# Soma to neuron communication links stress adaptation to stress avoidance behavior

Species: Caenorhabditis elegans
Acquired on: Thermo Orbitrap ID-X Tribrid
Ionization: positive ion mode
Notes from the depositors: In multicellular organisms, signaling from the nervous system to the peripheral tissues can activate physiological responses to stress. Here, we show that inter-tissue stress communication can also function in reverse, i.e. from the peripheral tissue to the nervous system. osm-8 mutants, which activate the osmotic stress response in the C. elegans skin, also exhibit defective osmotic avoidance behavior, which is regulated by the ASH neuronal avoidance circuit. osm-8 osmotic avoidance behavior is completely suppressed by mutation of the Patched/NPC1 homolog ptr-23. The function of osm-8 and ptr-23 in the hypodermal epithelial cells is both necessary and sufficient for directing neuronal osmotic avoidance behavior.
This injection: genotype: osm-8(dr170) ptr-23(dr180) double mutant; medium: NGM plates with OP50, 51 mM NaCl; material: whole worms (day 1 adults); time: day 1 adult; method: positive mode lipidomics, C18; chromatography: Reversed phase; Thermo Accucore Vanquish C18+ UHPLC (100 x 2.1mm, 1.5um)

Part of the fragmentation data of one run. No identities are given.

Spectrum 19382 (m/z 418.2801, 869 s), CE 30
59.0602 565
84.9041 502
88.1124 999
123.0811 555
178.9327 471
225.2178 443

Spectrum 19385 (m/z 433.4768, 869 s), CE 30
59.0604 999
85.7021 382
88.1120 523
96.6744 335
106.4211 370
153.2360 426
390.3531 356

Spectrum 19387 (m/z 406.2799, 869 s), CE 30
53.4994 736
88.1115 964
95.7375 999
100.5949 880
117.5067 819
356.9197 873

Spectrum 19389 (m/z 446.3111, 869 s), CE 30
88.1118 999
102.1279 810
169.0852 558
313.7580 494
337.8720 443
395.2211 390

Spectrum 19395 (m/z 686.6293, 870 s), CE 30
195.8980 999
299.5262 769
497.8075 868

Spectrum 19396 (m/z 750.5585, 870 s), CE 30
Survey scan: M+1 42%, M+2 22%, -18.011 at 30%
88.1120 999
184.0729 27
707.4993 25

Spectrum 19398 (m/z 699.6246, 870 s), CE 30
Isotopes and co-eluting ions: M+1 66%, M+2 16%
74.2457 848
99.5922 999

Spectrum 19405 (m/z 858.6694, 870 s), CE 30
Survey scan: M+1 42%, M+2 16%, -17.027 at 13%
146.9835 36
184.0730 999
211.7703 40
380.2043 35

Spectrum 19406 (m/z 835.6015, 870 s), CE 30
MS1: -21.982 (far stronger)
146.9816 855
184.0731 999
630.5544 266
651.5391 126
652.5336 887
776.5279 314
835.5924 226

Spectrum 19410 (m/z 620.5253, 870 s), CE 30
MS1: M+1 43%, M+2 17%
71.0029 402
73.9646 400
88.1121 685
184.0739 999
222.0748 439
239.1003 418
325.2755 621

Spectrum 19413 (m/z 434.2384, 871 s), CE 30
88.1119 999
225.9976 455
306.7404 377
339.2911 388

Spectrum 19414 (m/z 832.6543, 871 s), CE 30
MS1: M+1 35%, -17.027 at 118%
88.1119 91
184.0732 999
452.7702 67
554.7921 61
595.0041 59
604.5373 159

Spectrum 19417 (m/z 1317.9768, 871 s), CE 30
179.9150 158
202.1075 169
245.1524 165
351.0846 157
368.3531 459
385.2741 207
651.5488 223
724.4004 164
733.6024 190
934.7142 200
1167.1141 178
1317.9761 999

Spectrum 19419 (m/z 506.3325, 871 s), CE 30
59.0605 430
88.1119 999
88.9301 297
262.7426 276

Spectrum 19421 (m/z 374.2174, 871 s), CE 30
59.0604 362
74.0965 347
88.1119 999
313.8790 318
332.1533 299

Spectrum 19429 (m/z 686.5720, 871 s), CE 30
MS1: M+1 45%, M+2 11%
79.9150 897
152.6286 999
284.0641 938

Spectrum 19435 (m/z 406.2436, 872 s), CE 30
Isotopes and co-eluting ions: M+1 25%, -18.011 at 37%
55.4860 515
56.1039 472
56.4940 491
88.1120 999
129.6417 481
171.8181 495
210.7506 559

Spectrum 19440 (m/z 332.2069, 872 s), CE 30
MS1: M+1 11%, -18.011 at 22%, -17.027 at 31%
61.0414 599
88.1123 998
169.0865 999
265.8744 551

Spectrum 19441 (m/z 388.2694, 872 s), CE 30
52.4269 150
55.6324 173
58.1924 155
59.2129 168
60.2699 195
64.4418 165
70.6869 192
82.8511 176
88.1121 999
92.6278 160
98.3779 175
129.3238 174
284.4581 214
351.7168 157

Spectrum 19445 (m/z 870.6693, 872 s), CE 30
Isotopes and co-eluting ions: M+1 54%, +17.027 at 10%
184.0728 999
808.2518 71
812.6213 83

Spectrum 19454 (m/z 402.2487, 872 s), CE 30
88.1119 999
102.1274 492
136.0979 300
208.1758 352
262.7657 328

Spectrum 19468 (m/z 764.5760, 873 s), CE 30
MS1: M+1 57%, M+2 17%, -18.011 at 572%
93.9487 40
102.1275 999
119.0863 47
133.1015 41
184.0735 302
185.0775 45
359.2577 145
361.2716 44
406.3091 64
565.5063 42
708.8054 38

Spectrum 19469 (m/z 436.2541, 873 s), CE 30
57.0698 113
71.0858 179
149.0230 999
167.0342 211

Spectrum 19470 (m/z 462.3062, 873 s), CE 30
59.0604 810
62.9378 452
82.9971 429
88.1121 999
102.1272 766
401.0706 562
455.1953 429

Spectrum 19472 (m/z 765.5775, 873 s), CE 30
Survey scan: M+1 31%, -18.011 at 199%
102.1275 999
103.1314 208
120.9660 335
123.1173 76
164.0078 505
184.0731 110
211.0495 83
223.8125 79
320.2433 76
340.3200 164
360.2608 113
603.5373 286
625.5130 408
723.4924 169

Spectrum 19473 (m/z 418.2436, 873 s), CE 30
88.1119 999
99.0446 341
190.8752 371
226.9905 352

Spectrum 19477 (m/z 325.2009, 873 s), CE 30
50.0848 744
96.9134 656
173.0090 999
316.2372 667

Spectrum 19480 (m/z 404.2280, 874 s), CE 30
88.1121 999
314.2007 367
317.9875 357
359.9941 380

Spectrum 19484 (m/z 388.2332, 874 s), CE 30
61.9224 195
73.8938 204
88.1118 999
213.8804 205

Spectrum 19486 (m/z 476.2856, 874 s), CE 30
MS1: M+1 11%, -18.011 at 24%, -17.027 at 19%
56.9962 546
59.0603 999
59.0796 546
88.1118 641
97.0647 523
305.1736 503

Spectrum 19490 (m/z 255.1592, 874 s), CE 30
74.2850 829
85.6799 906
90.6241 878
148.3074 880
170.5826 885
182.9083 814
195.1365 999
208.4396 822

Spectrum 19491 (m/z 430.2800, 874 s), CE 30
56.5836 337
88.1122 999
102.1274 637
120.0554 306

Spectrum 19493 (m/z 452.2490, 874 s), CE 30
94.0160 631
133.0862 999
239.1497 688
312.3646 708

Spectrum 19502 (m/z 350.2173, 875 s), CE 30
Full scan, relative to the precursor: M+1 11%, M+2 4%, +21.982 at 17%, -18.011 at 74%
68.3524 889
70.0496 829
255.1337 999
346.1907 847

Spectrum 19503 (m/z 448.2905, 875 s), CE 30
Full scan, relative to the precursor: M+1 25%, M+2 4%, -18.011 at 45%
59.0604 379
83.4847 205
88.1116 999
99.0437 298
178.5001 198

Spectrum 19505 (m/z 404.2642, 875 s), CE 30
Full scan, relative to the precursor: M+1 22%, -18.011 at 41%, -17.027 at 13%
57.0054 337
59.0604 447
88.1120 999
102.1274 362
138.9769 303
369.3425 310

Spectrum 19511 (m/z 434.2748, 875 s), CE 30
58.9083 720
59.0605 963
74.0961 635
88.1120 999
123.0800 894

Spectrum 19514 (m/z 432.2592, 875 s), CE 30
71.7735 199
88.1118 999
102.1271 203
148.0675 196

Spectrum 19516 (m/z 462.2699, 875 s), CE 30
88.1119 999
99.8709 471
102.1279 585
123.1007 531
157.0839 593
244.2417 458
303.1512 456
423.3780 525

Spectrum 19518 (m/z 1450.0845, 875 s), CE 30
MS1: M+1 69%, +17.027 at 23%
565.5166 920
603.5349 999
1224.4089 206

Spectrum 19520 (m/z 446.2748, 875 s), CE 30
70.2632 300
88.1122 999
169.0855 285
203.4246 304

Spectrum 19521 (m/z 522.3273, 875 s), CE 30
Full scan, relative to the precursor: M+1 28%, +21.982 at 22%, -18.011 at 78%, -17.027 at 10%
56.8901 510
59.0601 470
85.9702 507
88.1118 999
117.9371 575
123.0807 675
301.1066 521
410.9237 490
461.2741 606

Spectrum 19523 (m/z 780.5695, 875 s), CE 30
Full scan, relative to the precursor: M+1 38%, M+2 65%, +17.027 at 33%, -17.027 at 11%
118.1223 999
184.0739 104
226.6484 79
333.7331 72

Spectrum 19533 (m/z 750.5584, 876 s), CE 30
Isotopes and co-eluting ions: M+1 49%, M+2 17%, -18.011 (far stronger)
88.1120 999
184.0740 42
216.9335 25
250.1600 28
367.2641 25
643.4830 26
707.4916 36

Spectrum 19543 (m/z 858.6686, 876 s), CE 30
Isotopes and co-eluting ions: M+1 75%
103.2606 77
149.3855 76
184.0731 999
380.6897 94

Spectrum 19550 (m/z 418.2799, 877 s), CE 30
88.1120 999
97.0645 503
327.9469 453
347.9946 488

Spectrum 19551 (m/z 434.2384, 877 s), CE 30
88.1118 999
97.0646 539
149.0233 481
213.8914 459

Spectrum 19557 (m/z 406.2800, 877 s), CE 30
50.5506 911
52.4198 960
54.3122 999
63.6784 882
112.9479 954
116.9263 923

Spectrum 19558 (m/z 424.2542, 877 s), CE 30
59.0354 601
89.0595 713
133.0865 999
422.4236 870

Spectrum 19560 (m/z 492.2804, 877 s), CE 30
56.9674 329
59.0603 441
88.1118 523
89.1002 321
102.1275 999
140.8490 318
327.3258 329

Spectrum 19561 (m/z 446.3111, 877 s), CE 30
77.8605 265
88.1121 999
102.1278 321
183.3246 312
367.8394 281

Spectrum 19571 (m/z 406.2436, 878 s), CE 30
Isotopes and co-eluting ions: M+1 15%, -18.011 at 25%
73.8875 551
88.1121 999
113.9840 555
169.1199 548
389.3135 621

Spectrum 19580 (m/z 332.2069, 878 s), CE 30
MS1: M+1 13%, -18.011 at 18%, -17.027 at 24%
81.0348 805
88.1117 999
140.8247 747
141.0936 791
164.8770 953
196.9355 826
274.1877 901
292.1360 846

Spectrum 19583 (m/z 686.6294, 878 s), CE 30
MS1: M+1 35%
74.9535 870
329.9599 999
456.4354 987

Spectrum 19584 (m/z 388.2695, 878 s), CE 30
88.1120 999
88.6378 186
114.8868 199
166.3247 200
213.1041 195
224.3652 195

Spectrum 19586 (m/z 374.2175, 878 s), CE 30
54.0886 618
88.1119 999
89.5739 610
145.3907 624

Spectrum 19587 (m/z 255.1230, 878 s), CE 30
50.3483 890
53.5070 914
65.3198 989
98.7783 955
104.4497 999
111.0438 902
142.7886 885
202.7361 852
208.1799 940
217.5730 808

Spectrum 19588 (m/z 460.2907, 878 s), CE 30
88.1120 962
102.1278 596
107.0912 408
119.0851 971
159.0653 999
383.3168 928

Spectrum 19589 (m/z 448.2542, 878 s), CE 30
59.0603 251
62.4067 171
88.1120 999
277.0336 184

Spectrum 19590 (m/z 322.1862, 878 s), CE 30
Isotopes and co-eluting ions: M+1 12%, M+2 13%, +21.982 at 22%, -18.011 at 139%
84.3739 983
215.9146 886
298.8703 999
